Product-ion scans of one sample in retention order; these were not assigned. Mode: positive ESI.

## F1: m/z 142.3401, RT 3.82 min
peak_list = [
    (114.0697, 100)
]

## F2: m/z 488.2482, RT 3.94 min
peak_list = [
    (238.0219, 6),
    (441.1045, 13),
    (443.9970, 9),
    (452.1572, 29),
    (453.0773, 22),
    (457.0826, 9),
    (469.1566, 16),
    (470.1171, 100),
    (471.1073, 44),
    (472.0474, 15)
]

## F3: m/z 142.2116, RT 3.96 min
peak_list = [
    (125.1156, 100)
]

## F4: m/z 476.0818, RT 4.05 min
peak_list = [
    (456.1246, 14),
    (457.1647, 7),
    (459.2130, 100),
    (460.1933, 23)
]

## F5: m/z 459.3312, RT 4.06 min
peak_list = [
    (133.0761, 39),
    (177.0831, 62),
    (221.0725, 26),
    (283.2047, 24),
    (327.0544, 16),
    (371.2061, 37),
    (415.2083, 35),
    (440.0511, 63),
    (441.0774, 30),
    (442.0717, 100)
]

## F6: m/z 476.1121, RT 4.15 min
peak_list = [
    (412.0417, 3),
    (439.1353, 5),
    (442.1544, 5),
    (443.1187, 4),
    (444.0279, 4),
    (456.1205, 3),
    (457.1223, 16),
    (458.1489, 7),
    (459.2252, 100),
    (460.2231, 23)
]

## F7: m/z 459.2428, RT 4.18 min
peak_list = [
    (177.0870, 32),
    (218.0352, 75),
    (219.1170, 26),
    (221.9853, 32),
    (427.0652, 27),
    (428.0652, 46),
    (440.1260, 100),
    (441.0740, 88),
    (442.0920, 88),
    (443.0749, 30)
]

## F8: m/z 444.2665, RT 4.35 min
peak_list = [
    (218.0934, 5),
    (407.0633, 3),
    (415.2450, 11),
    (424.1909, 4),
    (425.1716, 16),
    (426.1282, 100),
    (427.1250, 31)
]

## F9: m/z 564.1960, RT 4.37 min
peak_list = [
    (235.0319, 12),
    (308.0995, 23),
    (326.0453, 13),
    (327.2585, 10),
    (526.1783, 31),
    (527.1816, 19),
    (544.2030, 28),
    (545.1914, 18),
    (547.2372, 100),
    (548.2334, 22)
]

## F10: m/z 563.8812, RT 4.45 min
peak_list = [
    (307.9833, 16),
    (326.7081, 8),
    (526.1738, 29),
    (527.1442, 14),
    (544.1241, 49),
    (545.1661, 17),
    (546.0824, 10),
    (546.8051, 10),
    (547.2437, 100),
    (548.2401, 22)
]

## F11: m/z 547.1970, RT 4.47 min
peak_list = [
    (292.9793, 42),
    (294.1011, 29),
    (483.0405, 51),
    (484.0891, 27),
    (485.0048, 26),
    (503.2424, 39),
    (528.0651, 100),
    (529.0144, 89),
    (531.1080, 50),
    (536.2749, 23)
]

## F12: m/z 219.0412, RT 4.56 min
peak_list = [
    (145.0534, 17),
    (157.1046, 44),
    (159.1528, 20),
    (161.1413, 18),
    (172.9426, 15),
    (185.0747, 73),
    (189.1391, 13),
    (191.1424, 20),
    (199.0796, 100),
    (201.1493, 81)
]

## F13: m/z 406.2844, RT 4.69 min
peak_list = [
    (190.0679, 6),
    (218.0291, 100),
    (219.0298, 11),
    (370.1528, 5),
    (374.0742, 7),
    (376.0931, 9),
    (387.1359, 5),
    (388.0888, 49),
    (389.0726, 18),
    (390.2288, 7)
]

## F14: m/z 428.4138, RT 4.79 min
peak_list = [
    (218.0565, 100),
    (219.0626, 18),
    (220.0610, 3),
    (410.0757, 62),
    (411.0665, 17),
    (412.0475, 4)
]

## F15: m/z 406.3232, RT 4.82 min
peak_list = [
    (218.0309, 93),
    (219.1564, 7),
    (318.0248, 7),
    (330.0983, 8),
    (370.0415, 11),
    (374.0805, 61),
    (375.0679, 11),
    (387.0863, 100),
    (388.0637, 40),
    (389.0378, 24)
]

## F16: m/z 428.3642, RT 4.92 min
peak_list = [
    (218.0736, 4),
    (384.1408, 15),
    (385.1140, 3),
    (410.0848, 100),
    (411.0875, 27),
    (412.0996, 4)
]

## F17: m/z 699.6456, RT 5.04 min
peak_list = [
    (635.0120, 28),
    (636.0474, 24),
    (652.0165, 28),
    (653.0887, 31),
    (662.0372, 19),
    (680.1206, 100),
    (681.0280, 67),
    (681.7290, 30),
    (682.1072, 53),
    (683.0410, 38)
]

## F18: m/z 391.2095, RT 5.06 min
peak_list = [
    (218.0496, 100),
    (219.0348, 18),
    (220.0220, 4),
    (332.0693, 6),
    (358.0863, 7),
    (372.0645, 6),
    (373.0793, 17),
    (374.0985, 11)
]

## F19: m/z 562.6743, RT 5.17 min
peak_list = [
    (218.0834, 3),
    (401.1044, 3),
    (419.2757, 3),
    (526.1751, 7),
    (528.1553, 100),
    (543.1417, 7),
    (544.1417, 10),
    (545.1105, 7),
    (546.1438, 36)
]

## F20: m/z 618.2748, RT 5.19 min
peak_list = [
    (298.0670, 10),
    (357.1291, 28),
    (358.1077, 6),
    (481.1375, 100),
    (482.1013, 26),
    (488.1176, 56),
    (489.1401, 20),
    (600.0558, 10),
    (601.0561, 12),
    (601.9869, 6)
]

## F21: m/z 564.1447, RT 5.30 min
peak_list = [
    (293.0555, 14),
    (526.2153, 18),
    (527.2645, 28),
    (528.1187, 73),
    (529.0885, 21),
    (544.1261, 54),
    (545.1540, 70),
    (546.1929, 100),
    (547.1203, 70),
    (548.0609, 22)
]

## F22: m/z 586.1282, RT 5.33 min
peak_list = [
    (258.9111, 18),
    (333.0706, 15),
    (441.1113, 40),
    (523.0713, 26),
    (524.1326, 17),
    (541.0572, 14),
    (567.0833, 42),
    (568.1374, 100),
    (569.0919, 52),
    (570.0527, 14)
]

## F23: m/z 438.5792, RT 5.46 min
peak_list = [
    (218.0649, 100),
    (219.0790, 15),
    (333.2054, 19),
    (394.1513, 13),
    (401.2146, 13),
    (406.1565, 13),
    (419.2037, 78),
    (420.0856, 35),
    (421.2063, 77),
    (422.1313, 32)
]

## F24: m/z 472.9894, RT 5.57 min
peak_list = [
    (218.0566, 49),
    (219.1037, 27),
    (419.2202, 25),
    (435.2396, 41),
    (436.2517, 27),
    (437.1900, 48),
    (453.2117, 98),
    (454.2422, 69),
    (455.2029, 100),
    (456.1799, 64)
]

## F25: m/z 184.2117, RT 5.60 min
peak_list = [
    (124.1031, 11),
    (128.1005, 23),
    (142.0861, 100)
]

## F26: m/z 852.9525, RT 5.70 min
peak_list = [
    (398.3174, 36),
    (399.3257, 22),
    (400.2697, 5),
    (706.4283, 100),
    (707.4058, 100),
    (708.4033, 45)
]

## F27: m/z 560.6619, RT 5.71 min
peak_list = [
    (223.0564, 6),
    (380.2431, 21),
    (398.3181, 100),
    (399.3250, 37),
    (438.7418, 6),
    (526.1567, 9),
    (541.0530, 8),
    (542.1453, 26),
    (543.0813, 21),
    (544.1027, 21)
]

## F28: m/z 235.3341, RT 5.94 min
peak_list = [
    (133.1520, 8),
    (159.1502, 6),
    (161.0590, 5),
    (173.1521, 7),
    (175.1511, 28),
    (189.1622, 35),
    (199.1385, 12),
    (215.1614, 6),
    (217.1335, 100),
    (218.1758, 10)
]

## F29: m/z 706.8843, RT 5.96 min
peak_list = [
    (398.3586, 43),
    (452.1472, 21),
    (453.0555, 30),
    (560.3650, 88),
    (561.3494, 52),
    (675.0839, 23),
    (687.1218, 64),
    (688.0689, 100),
    (689.2674, 83),
    (690.1326, 78)
]

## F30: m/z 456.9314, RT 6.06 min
peak_list = [
    (349.1556, 43),
    (396.3192, 27),
    (403.2024, 19),
    (409.2393, 20),
    (419.2145, 27),
    (421.2373, 47),
    (437.2065, 100),
    (438.2899, 31),
    (439.2556, 74),
    (440.1876, 23)
]

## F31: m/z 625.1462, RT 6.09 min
peak_list = [
    (460.1514, 14),
    (462.1550, 11),
    (488.0919, 100),
    (489.0955, 34),
    (511.1889, 11),
    (561.1953, 12),
    (561.8796, 10),
    (606.1086, 29),
    (607.1280, 23),
    (608.1211, 39)
]

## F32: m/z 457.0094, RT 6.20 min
peak_list = [
    (218.0677, 15),
    (219.0948, 14),
    (401.2677, 14),
    (403.2267, 20),
    (419.1876, 25),
    (421.2668, 48),
    (437.2426, 89),
    (438.2124, 34),
    (439.1874, 100),
    (440.1595, 32)
]

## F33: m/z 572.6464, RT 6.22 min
peak_list = [
    (401.0403, 38),
    (418.0441, 59),
    (427.0489, 55),
    (429.0829, 39),
    (445.0475, 100),
    (447.0956, 70),
    (553.2080, 50),
    (554.1392, 51),
    (555.1490, 39),
    (556.1248, 33)
]

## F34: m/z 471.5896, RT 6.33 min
peak_list = [
    (189.0667, 24),
    (203.1018, 20),
    (218.0822, 16),
    (279.1496, 17),
    (405.1166, 14),
    (435.2480, 41),
    (452.2272, 19),
    (453.2057, 100),
    (454.2170, 34),
    (455.1799, 35)
]

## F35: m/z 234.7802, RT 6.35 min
peak_list = [
    (133.1454, 28),
    (159.0980, 22),
    (161.1047, 33),
    (173.1397, 33),
    (175.1458, 54),
    (187.0945, 19),
    (189.1507, 60),
    (199.1598, 18),
    (215.1226, 31),
    (217.1343, 100)
]

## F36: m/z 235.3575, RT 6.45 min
peak_list = [
    (121.1355, 31),
    (133.1291, 62),
    (147.0791, 37),
    (161.1074, 40),
    (163.1068, 35),
    (173.1385, 35),
    (175.1219, 61),
    (189.1508, 100),
    (191.1303, 75),
    (217.1123, 78)
]

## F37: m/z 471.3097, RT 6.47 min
peak_list = [
    (218.0171, 25),
    (233.9863, 18),
    (235.1387, 50),
    (236.0598, 35),
    (419.2309, 26),
    (435.1938, 49),
    (452.1591, 43),
    (453.1925, 100),
    (454.1808, 26),
    (455.1713, 49)
]

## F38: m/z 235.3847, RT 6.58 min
peak_list = [
    (119.1256, 8),
    (133.1343, 20),
    (159.1106, 11),
    (161.1111, 8),
    (173.1387, 14),
    (175.1227, 25),
    (189.1589, 61),
    (199.1363, 23),
    (217.1100, 100),
    (218.1552, 9)
]

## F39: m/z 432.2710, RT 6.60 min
peak_list = [
    (184.1314, 6),
    (216.0750, 16),
    (218.0610, 100),
    (219.0370, 14),
    (332.1118, 9),
    (387.1294, 5),
    (401.1980, 8),
    (413.1185, 20),
    (414.0579, 17),
    (415.1503, 24)
]

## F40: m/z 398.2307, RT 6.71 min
peak_list = [
    (157.0871, 31),
    (204.1225, 43),
    (253.2758, 24),
    (313.2087, 25),
    (327.2966, 45),
    (379.1064, 100),
    (380.1162, 71),
    (381.2546, 52),
    (383.2923, 26),
    (396.3537, 59)
]

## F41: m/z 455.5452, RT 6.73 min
peak_list = [
    (173.1020, 11),
    (321.1120, 11),
    (349.1267, 38),
    (350.1689, 10),
    (419.2291, 21),
    (421.2438, 10),
    (436.2217, 13),
    (437.2157, 100),
    (438.1921, 30),
    (439.2660, 25)
]

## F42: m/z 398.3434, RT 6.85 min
peak_list = [
    (204.1199, 31),
    (310.0852, 26),
    (341.1566, 35),
    (354.1018, 22),
    (363.1515, 20),
    (364.9337, 28),
    (379.0255, 100),
    (380.3014, 35),
    (381.0288, 55),
    (389.0913, 23)
]

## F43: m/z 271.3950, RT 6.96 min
peak_list = [
    (143.1160, 5),
    (186.0865, 6),
    (187.1781, 5),
    (217.0754, 4),
    (239.0260, 100),
    (240.0170, 14),
    (244.8655, 8),
    (252.1223, 4),
    (253.1747, 18),
    (263.0844, 6)
]

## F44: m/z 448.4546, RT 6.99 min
peak_list = [
    (218.0802, 100),
    (219.0386, 10),
    (245.1059, 15),
    (375.1574, 7),
    (411.1531, 14),
    (429.2561, 33),
    (430.0345, 16),
    (430.2677, 7),
    (431.1478, 34),
    (432.1623, 18)
]

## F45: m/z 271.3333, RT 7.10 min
peak_list = [
    (161.1317, 4),
    (186.1685, 11),
    (217.1746, 8),
    (238.9957, 100),
    (240.0537, 18),
    (244.9597, 6),
    (252.1545, 6),
    (253.0708, 11),
    (254.1760, 5)
]

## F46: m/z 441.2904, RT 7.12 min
peak_list = [
    (245.0992, 11),
    (267.1783, 12),
    (323.1133, 10),
    (405.2427, 35),
    (406.2592, 13),
    (421.3016, 17),
    (422.1928, 20),
    (423.2396, 100),
    (424.2476, 27),
    (424.9091, 9)
]

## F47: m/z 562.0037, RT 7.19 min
peak_list = [
    (336.1288, 32),
    (376.1957, 20),
    (428.1346, 34),
    (434.2093, 61),
    (434.6834, 25),
    (452.2502, 42),
    (490.7294, 100),
    (491.2231, 78),
    (552.7026, 54),
    (553.2059, 91)
]

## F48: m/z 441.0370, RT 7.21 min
peak_list = [
    (281.1314, 20),
    (335.1729, 14),
    (403.3254, 25),
    (405.2872, 32),
    (406.2425, 16),
    (421.2433, 100),
    (422.2491, 43),
    (423.2077, 88),
    (424.1801, 42),
    (424.8844, 30)
]

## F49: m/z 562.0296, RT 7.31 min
peak_list = [
    (242.1918, 15),
    (336.1414, 25),
    (452.2509, 19),
    (490.7198, 100),
    (491.2320, 44),
    (503.1918, 15),
    (543.1250, 14),
    (544.1521, 15),
    (552.7119, 48),
    (553.1807, 34)
]

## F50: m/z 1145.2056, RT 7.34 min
peak_list = [
    (871.4363, 11),
    (916.4333, 18),
    (917.4223, 14),
    (918.4855, 13),
    (1002.5757, 33),
    (1003.4941, 44),
    (1004.5386, 22),
    (1116.6154, 79),
    (1117.5815, 100),
    (1118.5803, 40)
]

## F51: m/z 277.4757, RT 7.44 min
peak_list = [
    (121.1391, 27),
    (135.1425, 40),
    (149.1128, 59),
    (161.1458, 20),
    (163.1616, 31),
    (175.1209, 20),
    (207.0845, 19),
    (235.1807, 24),
    (241.1805, 37),
    (259.1723, 100)
]

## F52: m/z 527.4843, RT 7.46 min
peak_list = [
    (267.1423, 24),
    (291.0612, 31),
    (387.1112, 39),
    (405.2262, 100),
    (407.3047, 22),
    (423.1893, 34),
    (508.1074, 42),
    (509.2011, 94),
    (510.2220, 36),
    (511.1829, 46)
]

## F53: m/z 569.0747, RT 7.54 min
peak_list = [
    (228.2108, 27),
    (350.1601, 38),
    (367.1434, 38),
    (466.2573, 28),
    (497.7620, 100),
    (498.2430, 53),
    (498.7326, 35),
    (503.1948, 24),
    (559.7493, 56),
    (560.2367, 35)
]

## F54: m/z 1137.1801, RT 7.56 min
peak_list = [
    (541.2134, 27),
    (654.2940, 100),
    (655.2897, 33),
    (671.3139, 20),
    (881.4208, 20),
    (1023.5396, 86),
    (1024.5542, 47),
    (1025.5037, 17),
    (1119.5759, 33),
    (1120.5078, 16)
]

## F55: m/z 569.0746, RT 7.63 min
peak_list = [
    (256.1616, 19),
    (350.1160, 23),
    (367.2103, 33),
    (441.2245, 18),
    (466.2896, 24),
    (497.7440, 100),
    (498.2391, 45),
    (503.2159, 26),
    (559.7739, 46),
    (560.2480, 17)
]

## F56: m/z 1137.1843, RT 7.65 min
peak_list = [
    (541.2103, 24),
    (654.2828, 100),
    (655.2736, 39),
    (671.3577, 17),
    (881.4506, 18),
    (1023.5436, 98),
    (1024.5059, 58),
    (1025.5298, 18),
    (1119.5632, 34),
    (1120.4998, 15)
]

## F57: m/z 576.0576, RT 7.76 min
peak_list = [
    (228.1393, 31),
    (256.1601, 27),
    (350.1721, 22),
    (367.2191, 35),
    (480.2923, 18),
    (481.2340, 21),
    (504.7481, 100),
    (505.2298, 85),
    (517.2390, 20),
    (566.7317, 31)
]

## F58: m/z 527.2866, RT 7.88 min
peak_list = [
    (265.1568, 35),
    (266.1447, 20),
    (283.1732, 16),
    (353.1033, 16),
    (387.2512, 31),
    (405.2851, 56),
    (423.2357, 100),
    (424.1491, 22),
    (457.1627, 17),
    (509.2418, 30)
]

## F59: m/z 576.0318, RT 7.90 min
peak_list = [
    (350.1429, 26),
    (504.7415, 69),
    (505.2329, 81),
    (517.2322, 34),
    (521.2350, 26),
    (556.2814, 41),
    (557.3458, 31),
    (558.2434, 100),
    (559.1288, 77),
    (560.2659, 36)
]

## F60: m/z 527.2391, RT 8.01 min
peak_list = [
    (265.1557, 41),
    (266.1233, 25),
    (387.2161, 23),
    (405.2809, 73),
    (406.2421, 24),
    (421.2153, 22),
    (423.2699, 100),
    (424.2555, 32),
    (508.1977, 21),
    (509.1864, 38)
]

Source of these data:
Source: Fungi
Acquired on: amaZon X
Preparation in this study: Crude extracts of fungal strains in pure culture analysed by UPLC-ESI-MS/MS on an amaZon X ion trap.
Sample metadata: material: crude extract of pure fungal culture; setting: root endosphere isolate; method: UPLC-ESI-MS/MS, amaZon X
Study: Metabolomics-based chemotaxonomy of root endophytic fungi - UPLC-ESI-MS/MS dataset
